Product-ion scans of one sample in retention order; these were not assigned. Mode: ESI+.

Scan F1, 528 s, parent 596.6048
    283.2663; 73
    284.2673; 19
    311.2976; 70
    312.3257; 83
    313.3296; 21
    330.3393; 6
    340.3579; 100
    341.3613; 24
    358.3749; 6
    359.3700; 7
    594.5140; 6

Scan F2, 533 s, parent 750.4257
    693.3511; 8
    695.3497; 4
    709.3813; 100
    710.3848; 42
    711.3799; 44
    712.3834; 11

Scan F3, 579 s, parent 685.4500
    685.4386; 100

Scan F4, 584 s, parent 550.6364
    298.3528; 100

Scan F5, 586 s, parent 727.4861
    685.4354; 100
    686.4379; 40
    687.4419; 11

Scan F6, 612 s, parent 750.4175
    693.3478; 9
    694.3577; 5
    695.3520; 4
    709.3828; 100
    710.3876; 42
    711.3802; 56
    712.3831; 12

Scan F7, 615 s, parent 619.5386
    269.9440; 32
    289.9450; 38
    340.3626; 50
    393.9683; 40
    415.9776; 33
    455.9929; 37
    475.9904; 47
    477.9956; 32
    540.0050; 100
    558.0110; 36
    617.4297; 74

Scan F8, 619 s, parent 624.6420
    311.2967; 39
    312.2948; 7
    338.3376; 7
    340.3588; 37
    341.3629; 6
    358.3698; 8
    540.0096; 8
    558.0173; 6
    622.0297; 100
    622.6115; 7
    623.0280; 16

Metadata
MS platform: micrOTOF-Q II
Material: amphotericin B
Run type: standard
Project: FiveStrainsEndophActinobLychnop AmpBStd
Tags: Endophytic actinobacteria, Lychnophora ericoides
